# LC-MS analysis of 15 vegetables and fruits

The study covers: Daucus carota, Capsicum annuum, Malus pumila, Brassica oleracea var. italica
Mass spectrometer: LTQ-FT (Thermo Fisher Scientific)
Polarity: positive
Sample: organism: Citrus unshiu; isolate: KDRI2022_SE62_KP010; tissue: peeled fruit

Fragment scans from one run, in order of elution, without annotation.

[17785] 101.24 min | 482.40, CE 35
465.20, 749
464.57, 217
283.21, 999

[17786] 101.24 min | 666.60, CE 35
652.27, 110
651.08, 326
650.32, 999
633.23, 199
626.69, 118
622.57, 402
611.43, 147
608.75, 137
605.43, 148
580.36, 152
417.53, 123
416.24, 178
390.37, 211
389.45, 119
312.44, 182
310.37, 158
283.32, 119
282.45, 131

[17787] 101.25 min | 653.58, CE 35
635.51, 999
634.61, 150
617.67, 90
599.55, 147
579.37, 85
471.32, 94
465.30, 78
443.53, 90
439.46, 90
406.84, 101
401.23, 330
383.35, 690
371.25, 142
355.34, 104
333.28, 84
219.03, 89
215.15, 90
200.98, 137

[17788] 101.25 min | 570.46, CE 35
553.18, 910
551.63, 92
371.27, 999
220.96, 46

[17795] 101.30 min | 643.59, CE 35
643.37, 216
627.57, 477
626.61, 999
625.99, 601
612.41, 169
598.79, 196
595.16, 305
584.34, 247
582.61, 241
577.03, 204
476.61, 194
463.66, 169
459.31, 226
415.31, 204
370.52, 168
336.53, 800
335.37, 632
217.11, 208

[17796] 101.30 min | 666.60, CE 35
651.37, 208
650.48, 999
640.07, 101
639.36, 97
633.29, 142
622.94, 288
619.14, 173
612.23, 96
605.25, 157
601.42, 264
594.26, 104
548.32, 108
399.68, 100
397.09, 107
389.48, 95
310.34, 116
283.11, 90
277.32, 113

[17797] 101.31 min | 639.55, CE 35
621.51, 999
620.74, 100
611.48, 291
579.24, 43
429.96, 47
406.92, 210
389.26, 499
373.15, 60
371.23, 267
369.26, 95
249.26, 47
189.09, 47

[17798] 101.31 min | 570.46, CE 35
553.17, 579
551.59, 53
371.20, 999

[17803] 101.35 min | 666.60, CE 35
650.27, 115
649.36, 999
639.42, 122
635.61, 99
632.66, 91
625.57, 98
621.51, 147
609.36, 127
607.38, 238
593.30, 288
537.54, 67
520.30, 71
435.11, 101
389.51, 73
370.82, 67
337.35, 71
321.03, 83
311.20, 117

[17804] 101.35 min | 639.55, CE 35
621.49, 999
611.52, 268
551.29, 44
406.86, 213
389.19, 472
387.18, 66
371.32, 205
369.34, 86

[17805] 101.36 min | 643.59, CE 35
643.36, 96
627.52, 155
626.54, 734
608.29, 99
600.36, 112
595.28, 93
584.50, 148
570.19, 147
568.30, 93
550.33, 139
498.45, 117
475.50, 225
468.47, 95
444.73, 92
415.35, 147
363.41, 136
336.45, 901
335.45, 999

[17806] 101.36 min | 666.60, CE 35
651.25, 80
650.35, 999
634.87, 82
632.59, 102
626.36, 144
622.67, 202
615.50, 97
607.49, 83
605.39, 278
597.33, 139
561.59, 83
543.21, 119
418.17, 106
389.19, 79
372.40, 117
321.31, 97
312.43, 88
279.30, 102

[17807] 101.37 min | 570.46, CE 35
553.24, 551
551.53, 77
371.20, 999

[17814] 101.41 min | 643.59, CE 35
625.47, 432
607.84, 95
585.45, 60
583.54, 76
569.24, 79
567.64, 66
555.35, 106
511.44, 57
439.20, 88
410.96, 87
363.35, 56
353.74, 69
341.17, 86
336.43, 304
335.46, 999
308.50, 111
279.03, 70
266.99, 71

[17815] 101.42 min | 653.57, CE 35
635.64, 999
634.95, 746
617.53, 177
593.47, 198
443.49, 159
439.39, 290
406.84, 148
401.18, 600
389.36, 355
383.38, 840
373.07, 153
369.27, 211
341.19, 163
327.25, 182
215.13, 242
205.13, 169
201.04, 281
187.06, 150

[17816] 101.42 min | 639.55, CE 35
621.58, 999
620.78, 354
611.56, 267
593.30, 48
430.13, 45
406.90, 176
389.31, 504
387.06, 63
373.34, 53
371.31, 245
369.36, 139

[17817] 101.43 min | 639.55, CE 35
622.55, 906
621.52, 999
612.48, 341
611.51, 253
594.65, 271
407.95, 173
406.82, 228
390.34, 332
389.32, 437
388.59, 167
387.03, 98
372.25, 179
371.27, 222
370.22, 119
369.27, 140
333.28, 159
282.25, 382
187.10, 74

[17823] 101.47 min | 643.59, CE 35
643.49, 80
625.42, 226
607.82, 47
597.48, 51
594.08, 41
585.09, 51
583.54, 77
569.26, 44
555.46, 49
383.45, 48
336.56, 156
335.39, 999
309.47, 41

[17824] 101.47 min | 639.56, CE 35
621.59, 999
620.94, 430
611.64, 282
593.32, 47
551.24, 55
509.34, 44
407.06, 253
406.32, 62
389.30, 462
387.18, 44
371.32, 281
369.30, 203

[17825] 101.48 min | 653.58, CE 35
635.65, 999
634.66, 227
621.53, 94
599.45, 122
407.24, 110
401.28, 367
389.26, 240
383.33, 861
371.38, 145
369.28, 178
355.27, 174
341.26, 141
333.14, 122
327.38, 107
265.19, 86
263.46, 86
214.97, 130
201.08, 161

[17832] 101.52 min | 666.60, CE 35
649.58, 242
648.68, 793
647.76, 999
634.64, 201
630.28, 239
625.50, 151
617.80, 156
612.86, 190
610.18, 130
603.49, 122
592.53, 152
578.71, 165
567.29, 184
553.45, 143
548.66, 185
365.39, 138
342.96, 257
311.36, 345

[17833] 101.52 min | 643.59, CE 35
626.07, 54
625.39, 333
616.10, 47
611.49, 71
607.38, 44
598.17, 53
585.41, 42
583.44, 51
555.27, 45
336.47, 369
335.40, 999
323.22, 46
310.68, 53
308.35, 83

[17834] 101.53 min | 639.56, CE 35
621.49, 999
620.61, 188
611.44, 242
406.93, 221
389.35, 450
388.55, 59
387.22, 83
373.31, 49
371.34, 221
369.23, 119

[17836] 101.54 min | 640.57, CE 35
622.55, 999
621.47, 874
612.63, 323
611.51, 260
594.68, 198
407.86, 185
406.99, 257
390.37, 104
389.28, 507
387.18, 121
383.38, 57
372.28, 100
371.31, 161
370.56, 76
369.33, 89
333.34, 234
282.23, 223
249.21, 70

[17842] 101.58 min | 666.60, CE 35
649.51, 120
648.52, 999
647.60, 612
634.67, 343
630.30, 239
619.93, 270
617.57, 122
610.27, 364
606.51, 112
605.37, 94
575.55, 171
460.12, 94
409.13, 164
402.88, 107
336.32, 103
325.40, 112
311.24, 362
265.23, 100

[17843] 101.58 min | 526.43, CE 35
509.23, 612
508.58, 69
327.16, 999

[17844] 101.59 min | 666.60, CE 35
651.57, 321
650.50, 999
649.30, 179
643.29, 153
640.62, 163
622.37, 295
620.40, 166
608.48, 354
594.25, 176
586.91, 239
581.49, 256
580.13, 204
430.74, 145
407.92, 160
407.30, 311
390.27, 169
389.38, 287
343.13, 192

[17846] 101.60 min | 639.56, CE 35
623.34, 85
622.52, 999
621.51, 964
612.58, 216
611.58, 300
594.60, 281
407.64, 90
406.86, 314
390.29, 157
389.32, 555
387.19, 137
373.32, 87
372.24, 102
371.22, 362
370.24, 83
369.15, 155
333.35, 156
282.23, 429

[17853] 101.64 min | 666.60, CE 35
651.61, 262
650.62, 999
649.52, 152
636.85, 237
625.20, 243
623.37, 159
608.43, 177
601.32, 141
538.58, 143
523.74, 225
417.42, 188
415.34, 175
401.22, 169
390.57, 145
371.17, 178
337.09, 219
327.13, 161
243.40, 191

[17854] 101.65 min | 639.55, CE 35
622.55, 874
621.54, 999
612.51, 241
611.59, 326
594.63, 286
408.02, 84
407.01, 211
390.33, 209
389.27, 444
373.37, 69
372.38, 101
371.35, 282
370.30, 95
369.28, 187
333.59, 165
282.34, 252
249.11, 93
204.90, 61

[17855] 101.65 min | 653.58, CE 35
636.58, 574
635.70, 303
599.53, 112
439.37, 153
406.89, 117
401.13, 327
390.33, 126
389.34, 248
384.39, 332
383.29, 999
371.29, 196
369.45, 164
355.25, 223
341.21, 131
229.00, 108
219.06, 137
215.06, 289
201.03, 342

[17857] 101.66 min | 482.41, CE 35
465.21, 999
464.60, 178
283.20, 684

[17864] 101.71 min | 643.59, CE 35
627.37, 327
626.48, 999
616.44, 124
608.99, 348
599.73, 182
590.43, 107
586.20, 216
577.57, 96
570.48, 109
566.24, 103
544.48, 99
540.83, 171
411.22, 157
337.45, 197
336.54, 841
335.51, 714
266.98, 101
193.92, 94

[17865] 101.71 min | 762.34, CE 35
745.27, 999
744.63, 68
743.55, 41
597.11, 48
497.12, 67

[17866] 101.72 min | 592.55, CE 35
592.44, 69
574.65, 999
330.26, 99

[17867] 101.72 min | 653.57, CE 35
637.33, 117
636.59, 477
635.73, 260
401.21, 304
389.30, 297
384.36, 475
383.30, 999
371.32, 143
369.20, 231
355.12, 368
351.24, 129
341.27, 154
333.37, 157
327.05, 130
243.02, 143
219.03, 139
215.10, 183
200.92, 249

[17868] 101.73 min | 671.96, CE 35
654.60, 180
653.66, 999
653.05, 123
636.36, 167
635.49, 84
627.76, 103
625.65, 199
623.70, 138
611.54, 153
595.27, 89
583.51, 93
567.97, 124
545.11, 87
541.46, 90
463.34, 119
419.18, 84
409.46, 104
335.34, 118

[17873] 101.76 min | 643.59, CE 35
627.46, 189
626.67, 925
616.56, 232
610.42, 90
602.03, 125
599.01, 88
581.42, 97
570.17, 108
564.50, 88
459.38, 208
447.29, 124
415.14, 129
410.79, 143
337.54, 260
336.40, 999
335.32, 526
308.48, 87
251.79, 92

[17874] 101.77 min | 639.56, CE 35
621.61, 999
620.96, 694
611.48, 594
593.22, 78
565.31, 76
479.47, 64
430.13, 59
406.88, 604
389.24, 887
387.27, 126
371.28, 510
369.52, 169
368.82, 71
311.36, 85
309.25, 75
249.10, 99
219.09, 60
189.05, 91

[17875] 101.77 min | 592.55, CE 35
592.53, 93
574.65, 999
330.34, 86

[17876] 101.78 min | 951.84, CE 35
951.93, 77
935.98, 999
934.38, 96
894.43, 49
891.26, 53
857.66, 75
839.90, 59
768.88, 113
697.23, 52
657.58, 58
529.46, 90
515.30, 48
503.45, 61
475.08, 60
468.40, 62
451.97, 74
431.30, 308
341.31, 51

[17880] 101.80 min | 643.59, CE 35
627.47, 196
626.46, 999
613.12, 147
608.93, 145
602.76, 172
586.54, 168
573.56, 175
570.57, 162
528.84, 124
526.45, 127
448.58, 172
400.35, 213
337.37, 650
336.59, 425
335.55, 358
301.29, 349
249.02, 129
225.05, 170

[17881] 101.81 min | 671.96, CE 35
662.56, 104
654.56, 130
653.39, 999
639.51, 122
636.69, 99
635.57, 160
626.88, 77
613.53, 72
574.35, 102
571.67, 72
539.48, 84
525.45, 64
522.79, 125
426.41, 89
392.85, 100
365.40, 122
271.18, 107
265.16, 141

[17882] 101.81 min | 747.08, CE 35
729.51, 800
728.63, 999
726.54, 150
716.74, 138
711.20, 234
710.50, 428
689.65, 168
688.76, 211
672.10, 162
649.30, 132
646.98, 213
642.36, 153
615.62, 159
573.10, 132
559.33, 160
436.41, 200
403.23, 139
309.43, 180

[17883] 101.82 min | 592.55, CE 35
592.40, 63
575.64, 65
574.60, 999
330.41, 75

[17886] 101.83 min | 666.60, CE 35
650.48, 97
649.64, 999
648.96, 225
633.55, 127
631.94, 133
625.49, 221
623.33, 135
549.38, 111
521.33, 106
440.94, 89
417.32, 153
415.27, 219
407.00, 140
389.13, 162
349.40, 119
337.36, 110
311.59, 97
279.11, 94

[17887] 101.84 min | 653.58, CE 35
635.62, 942
634.98, 673
599.44, 145
579.28, 96
401.32, 561
389.19, 248
383.34, 999
369.30, 123
355.34, 157
323.35, 134
271.19, 87
265.42, 120
233.02, 105
229.08, 96
215.12, 187
201.04, 314
191.00, 98
186.99, 201

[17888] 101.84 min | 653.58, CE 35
636.59, 502
635.84, 372
407.00, 130
402.36, 139
401.24, 374
390.37, 93
389.31, 295
384.28, 500
383.29, 999
371.28, 103
369.35, 151
355.21, 274
341.39, 210
333.33, 124
229.19, 94
219.10, 198
215.11, 307
201.01, 276

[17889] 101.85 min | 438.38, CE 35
437.98, 171
421.30, 453
420.42, 999
419.11, 177
402.40, 528
397.24, 540
392.66, 173
391.97, 305
383.23, 612
380.33, 198
373.88, 224
373.15, 166
363.80, 139
350.26, 306
308.27, 152
296.40, 253
270.28, 197
162.19, 237

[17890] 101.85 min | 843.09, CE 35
825.89, 427
824.43, 999
811.04, 254
798.60, 382
784.94, 164
782.45, 369
774.26, 171
768.52, 167
754.49, 192
714.21, 306
713.14, 271
681.35, 362
586.86, 182
563.45, 174
521.55, 161
487.42, 165
388.27, 218
313.20, 190

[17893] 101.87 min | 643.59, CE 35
625.62, 157
624.96, 196
608.42, 82
596.60, 47
583.59, 41
572.69, 48
569.48, 47
567.28, 64
529.35, 40
513.54, 78
457.50, 42
403.20, 74
399.30, 73
391.60, 76
336.47, 165
335.49, 999
286.63, 40
193.02, 50

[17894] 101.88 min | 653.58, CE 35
635.62, 709
635.01, 404
618.05, 70
607.33, 71
597.51, 72
589.45, 84
406.81, 101
401.32, 174
389.33, 201
383.37, 999
371.20, 119
369.32, 167
355.33, 146
341.25, 84
333.31, 88
331.28, 68
215.05, 120
201.04, 195

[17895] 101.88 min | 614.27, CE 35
597.23, 565
595.68, 999
578.74, 42
572.21, 292
567.63, 56
415.25, 98
307.45, 91
283.41, 386
282.35, 490

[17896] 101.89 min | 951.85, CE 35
951.94, 75
935.89, 999
934.03, 79
795.34, 57
755.49, 40
701.49, 68
517.54, 49
447.29, 47
431.11, 222

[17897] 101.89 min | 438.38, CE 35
438.50, 679
420.46, 999
419.63, 523
409.06, 126
406.40, 149
395.00, 113
394.23, 156
383.25, 451
348.88, 156
312.54, 137
297.53, 275
294.84, 246
280.78, 155
242.22, 177
225.08, 258
215.99, 175
214.45, 242
205.13, 235

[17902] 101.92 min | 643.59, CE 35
643.72, 82
626.52, 149
625.48, 436
615.70, 63
607.30, 80
597.61, 73
585.47, 104
555.48, 57
549.51, 59
538.38, 48
496.94, 44
473.50, 44
439.27, 60
336.60, 336
335.38, 999
308.43, 51
252.80, 62
248.99, 56

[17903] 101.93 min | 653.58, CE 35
635.62, 999
634.96, 329
618.42, 97
617.43, 152
599.60, 83
565.23, 83
418.82, 90
401.25, 212
389.23, 181
383.37, 618
382.74, 118
355.23, 239
333.32, 133
323.21, 89
219.10, 125
215.12, 110
201.10, 188
187.14, 85

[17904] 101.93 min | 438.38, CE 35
438.12, 89
421.34, 126
420.36, 999
419.62, 117
407.39, 161
401.64, 130
392.22, 307
383.47, 159
380.39, 146
378.41, 176
377.41, 146
338.37, 111
313.05, 179
308.34, 197
306.03, 90
247.64, 100
240.20, 111
229.31, 103

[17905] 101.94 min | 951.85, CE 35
937.74, 999
936.75, 901
935.61, 301
918.62, 119
855.63, 87
772.58, 119
703.16, 187
684.26, 90
649.73, 89
497.24, 81
472.40, 67
465.15, 137
451.17, 71
435.31, 120
432.13, 227
431.13, 241
374.16, 59
309.55, 84

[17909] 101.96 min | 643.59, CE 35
643.69, 51
627.42, 57
626.42, 169
625.39, 338
611.41, 102
597.32, 70
583.49, 131
578.02, 42
565.19, 55
547.39, 44
444.30, 43
433.76, 112
416.28, 43
371.19, 94
343.26, 54
336.44, 311
335.39, 999
239.13, 51

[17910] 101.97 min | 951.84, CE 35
951.91, 125
935.80, 999
935.00, 238
933.70, 83
933.03, 114
891.78, 52
809.84, 65
795.17, 76
771.46, 64
674.30, 65
533.55, 48
521.20, 148
503.53, 61
495.32, 73
449.23, 82
447.16, 88
433.03, 60
431.15, 235

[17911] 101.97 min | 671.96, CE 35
654.43, 194
653.41, 999
635.32, 276
626.16, 172
613.40, 357
611.81, 124
608.42, 100
597.05, 147
585.67, 126
490.36, 123
465.16, 138
439.46, 129
419.52, 124
411.14, 106
354.61, 100
341.38, 101
323.16, 135
265.29, 141

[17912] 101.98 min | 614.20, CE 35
597.34, 999
595.67, 935
578.13, 46
572.36, 210
571.62, 71
567.75, 64
555.06, 46
553.11, 55
415.19, 74
366.97, 53
365.21, 51
334.72, 43
307.32, 114
306.49, 52
295.55, 43
283.35, 145
282.22, 230
271.12, 82

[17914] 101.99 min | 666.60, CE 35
649.09, 229
648.23, 999
634.57, 98
631.19, 93
610.37, 396
603.54, 70
592.46, 99
585.58, 93
578.43, 85
576.51, 71
554.44, 107
548.54, 74
458.27, 157
438.52, 100
319.24, 71
317.35, 89
311.31, 346
287.23, 69

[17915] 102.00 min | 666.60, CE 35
651.32, 191
650.53, 999
649.56, 410
644.28, 243
626.54, 429
622.68, 483
621.86, 125
619.25, 278
609.46, 127
580.47, 127
531.11, 155
492.08, 263
418.23, 182
390.41, 262
389.35, 302
312.38, 152
311.42, 189
279.33, 228

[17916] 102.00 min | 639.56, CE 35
622.51, 999
621.51, 754
612.42, 542
611.52, 524
594.62, 331
407.99, 108
407.05, 402
391.30, 103
390.38, 202
389.37, 619
388.60, 123
387.45, 108
372.33, 203
371.35, 286
369.34, 267
333.41, 274
282.32, 539
249.20, 126

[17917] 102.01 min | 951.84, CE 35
935.97, 999
934.13, 92
932.75, 56
907.63, 67
876.11, 52
775.47, 86
701.35, 96
699.51, 72
697.55, 44
683.40, 86
657.36, 53
647.32, 88
621.17, 49
489.04, 72
449.42, 92
447.23, 71
433.11, 103
431.24, 428

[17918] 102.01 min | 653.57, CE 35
636.61, 328
635.63, 262
618.59, 113
406.91, 80
402.30, 239
401.19, 269
390.34, 100
389.27, 190
384.41, 237
383.26, 999
371.07, 165
369.49, 174
355.29, 123
313.20, 99
229.10, 102
219.07, 121
215.05, 175
201.08, 266

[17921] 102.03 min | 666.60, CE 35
650.62, 999
649.65, 143
643.87, 96
636.09, 108
633.32, 102
632.31, 131
626.40, 169
623.24, 153
622.57, 166
610.62, 87
605.01, 113
601.64, 84
589.25, 117
510.31, 118
417.16, 209
415.37, 137
311.36, 231
310.40, 314

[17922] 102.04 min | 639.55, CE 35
622.56, 999
621.51, 930
612.65, 399
611.50, 481
604.83, 68
594.57, 426
407.99, 178
406.83, 486
390.32, 371
389.19, 778
387.21, 89
372.37, 166
371.35, 421
370.24, 121
369.27, 282
333.48, 232
282.32, 323
219.20, 96

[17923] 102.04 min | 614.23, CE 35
597.64, 464
596.95, 920
595.63, 999
586.63, 102
572.41, 639
571.53, 143
568.60, 109
567.53, 155
564.40, 79
555.49, 126
509.42, 133
415.26, 296
379.00, 107
315.18, 134
307.16, 265
305.49, 89
283.50, 114
282.25, 528

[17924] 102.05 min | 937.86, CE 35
922.07, 164
921.28, 183
920.20, 114
919.53, 392
907.68, 146
733.83, 128
724.48, 133
723.67, 206
717.75, 97
686.45, 113
673.94, 154
669.62, 140
639.89, 160
435.21, 305
433.41, 107
431.10, 411
417.21, 999
415.04, 90

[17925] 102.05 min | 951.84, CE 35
944.86, 122
938.81, 137
937.78, 999
936.81, 816
935.51, 342
934.25, 197
925.98, 112
894.66, 94
892.16, 206
779.52, 180
702.33, 252
698.90, 175
657.21, 202
504.01, 123
449.98, 97
432.09, 449
431.22, 203
352.80, 147

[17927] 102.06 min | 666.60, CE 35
650.70, 999
649.57, 246
644.28, 126
632.13, 156
626.65, 176
625.82, 137
622.49, 216
619.57, 329
613.37, 258
601.33, 256
587.54, 201
582.83, 259
407.88, 166
390.29, 224
389.38, 199
335.27, 142
323.32, 124
283.47, 252
